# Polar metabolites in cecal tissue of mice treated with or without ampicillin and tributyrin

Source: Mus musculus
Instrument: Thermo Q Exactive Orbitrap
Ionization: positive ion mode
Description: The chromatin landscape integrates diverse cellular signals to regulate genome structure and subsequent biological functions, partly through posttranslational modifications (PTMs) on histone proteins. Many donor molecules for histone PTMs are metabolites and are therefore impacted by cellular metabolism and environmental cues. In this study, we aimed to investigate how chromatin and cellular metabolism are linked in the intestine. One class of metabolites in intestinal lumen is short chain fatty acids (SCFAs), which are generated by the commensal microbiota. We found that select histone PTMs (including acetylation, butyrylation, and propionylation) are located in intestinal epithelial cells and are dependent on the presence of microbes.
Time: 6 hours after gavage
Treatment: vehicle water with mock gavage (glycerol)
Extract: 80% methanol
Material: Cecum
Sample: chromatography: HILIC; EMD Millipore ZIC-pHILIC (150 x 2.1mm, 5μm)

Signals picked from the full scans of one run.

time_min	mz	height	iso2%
13.80	381.079	1.1e5	-
13.80	222.097	1.1e5	-
13.80	256.165	9.0e4	-
13.80	282.118	8.7e4	-
13.80	253.122	8.5e4	-
13.80	139.050	7.8e4	-
13.80	344.090	7.5e4	-
13.80	282.101	7.3e4	-
13.80	192.050	7.1e4	-
13.80	317.193	6.8e4	-
13.80	291.155	6.4e4	-
13.81	713.068	6.7e4	-
13.83	252.108	5.8e5	-
13.83	148.060	1.5e5	-
13.83	58.065	1.4e5	-
13.83	196.064	1.1e5	-
13.83	163.978	1.1e5	-
13.83	115.086	1.1e5	-
13.83	117.066	1.0e5	-
13.83	307.150	8.3e4	-
13.83	272.124	8.3e4	-
13.83	358.126	8.0e4	-
13.83	105.067	7.8e4	-
13.83	127.086	7.0e4	-
13.83	229.129	6.7e4	-
13.86	214.091	5.6e5	-
13.86	176.103	5.0e5	-
13.86	157.097	1.4e5	-
13.86	244.118	1.0e5	-
13.86	232.129	7.9e4	-
13.86	230.102	7.8e4	-
13.86	68.049	7.6e4	-
13.87	523.049	2.1e5	16
13.87	539.023	9.3e4	25
13.87	795.060	6.4e4	-
13.89	88.112	4.9e5	-
13.89	69.033	3.1e5	-
13.89	206.102	2.9e5	-
13.89	128.070	2.6e5	-
13.89	272.113	2.4e5	-
13.89	161.092	1.6e5	-
13.89	72.044	1.4e5	-
13.89	315.158	1.1e5	-
13.89	173.092	1.1e5	-
13.89	89.079	9.0e4	-
13.89	289.049	7.8e4	-
13.89	289.139	6.9e4	-
13.89	272.172	6.5e4	-
13.90	773.077	4.5e5	29
13.93	276.119	6.0e5	-
13.93	190.118	4.7e5	-
13.93	332.075	3.6e5	-
13.93	118.122	1.2e5	-
13.93	105.068	1.1e5	-
13.93	115.063	1.0e5	-
13.93	162.112	8.3e4	-
13.93	302.134	6.4e4	-
13.96	108.011	7.2e5	-
13.96	361.183	2.9e5	-
13.96	166.086	8.6e4	-
13.96	195.088	8.5e4	-
13.99	274.092	3.1e5	-
13.99	206.152	2.7e5	-
13.99	239.081	1.9e5	-
13.99	96.044	7.1e4	-
14.02	58.065	1.6e5	-
14.03	688.588	6.7e4	-
14.05	310.113	3.4e5	-
14.05	147.134	2.4e5	-
14.05	378.047	2.0e5	-
14.05	80.964	1.7e5	-
14.05	292.103	1.5e5	-
14.05	126.067	1.2e5	-
14.05	125.975	1.2e5	-
14.05	74.023	1.1e5	-
14.05	130.098	9.4e4	-
14.06	768.122	7.3e4	25
14.08	56.050	5.4e5	-
14.08	59.037	1.7e5	-
14.08	80.049	1.5e5	-
14.09	574.095	6.9e5	4
14.09	751.095	5.8e5	31
14.09	518.093	1.2e5	19
14.12	127.019	7.8e5	-
14.12	131.047	4.4e5	-
14.12	272.091	1.9e5	-
14.12	125.976	1.8e5	-
14.12	98.060	1.6e5	-
14.12	64.969	1.1e5	-
14.12	522.121	6.0e5	12
14.12	647.135	2.6e5	18
14.12	772.150	1.6e5	22
14.15	168.044	2.4e5	-
14.15	57.021	1.2e5	-
14.18	85.048	5.2e5	-
14.18	147.018	2.1e5	-
14.18	75.031	1.2e5	-
14.21	189.087	6.1e5	-
14.21	145.108	2.7e5	-
14.21	256.101	1.4e5	-
